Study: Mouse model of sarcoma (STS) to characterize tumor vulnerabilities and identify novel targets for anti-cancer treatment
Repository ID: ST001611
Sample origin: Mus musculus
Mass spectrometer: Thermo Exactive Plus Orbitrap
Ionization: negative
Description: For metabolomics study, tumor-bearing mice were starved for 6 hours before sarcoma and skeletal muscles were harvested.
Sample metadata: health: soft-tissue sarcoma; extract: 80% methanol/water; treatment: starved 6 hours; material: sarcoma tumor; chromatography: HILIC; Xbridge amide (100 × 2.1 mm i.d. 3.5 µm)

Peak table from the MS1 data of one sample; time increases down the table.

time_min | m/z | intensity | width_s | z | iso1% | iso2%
7.54 | 346.163 | 2.2e4 | 5 | - | - | -
7.54 | 246.017 | 1.2e4 | 5 | - | - | -
7.54 | 242.078 | 1.1e4 | 7 | - | - | -
7.56 | 130.087 | 2.8e5 | 9 | - | - | -
7.56 | 159.015 | 2.3e5 | 16 | - | - | -
7.56 | 215.005 | 2.0e5 | 6 | - | - | -
7.56 | 324.051 | 1.8e5 | 6 | - | - | -
7.56 | 230.982 | 1.7e5 | 6 | - | - | -
7.56 | 379.069 | 1.7e5 | 4 | - | - | -
7.56 | 175.025 | 1.7e5 | 23 | - | - | -
7.56 | 309.110 | 1.3e5 | 6 | 1 | 20 | -
7.56 | 228.081 | 1.2e5 | 6 | - | - | -
7.56 | 360.035 | 1.1e5 | 6 | - | - | -
7.56 | 382.101 | 6.1e4 | 5 | 1 | 27 | -
7.56 | 258.073 | 5.9e4 | 7 | - | - | -
7.56 | 455.098 | 4.8e4 | 5 | - | - | -
7.56 | 383.052 | 4.3e4 | 5 | - | - | -
7.56 | 157.014 | 4.2e4 | 5 | - | - | -
7.56 | 172.994 | 4.0e4 | 5 | - | - | -
7.56 | 254.991 | 4.0e4 | 6 | - | - | -
7.56 | 335.067 | 3.9e4 | 5 | - | - | -
7.56 | 382.022 | 3.6e4 | 8 | - | - | -
7.56 | 188.972 | 3.5e4 | 5 | - | - | -
7.56 | 161.013 | 3.1e4 | 12 | - | - | -
7.56 | 116.934 | 3.1e4 | 16 | - | - | -
7.56 | 302.100 | 2.9e4 | 6 | - | - | -
7.56 | 302.136 | 2.7e4 | 6 | - | - | -
7.56 | 328.637 | 2.3e4 | 5 | - | - | -
7.56 | 244.067 | 1.7e4 | 11 | - | - | -
7.56 | 240.063 | 1.6e4 | 5 | - | - | -
7.56 | 234.158 | 1.5e4 | 13 | - | - | -
7.56 | 339.010 | 1.3e4 | 5 | - | - | -
7.58 | 330.061 | 1.1e5 | 6 | - | - | -
7.58 | 307.034 | 1.0e5 | 6 | - | - | -
7.58 | 386.034 | 8.9e4 | 5 | - | - | -
7.58 | 258.010 | 8.3e4 | 19 | - | - | -
7.58 | 399.047 | 8.2e4 | 6 | - | - | -
7.58 | 353.030 | 8.0e4 | 6 | - | - | -
7.58 | 236.992 | 6.7e4 | 17 | - | - | -
7.58 | 202.083 | 6.0e4 | 6 | - | - | -
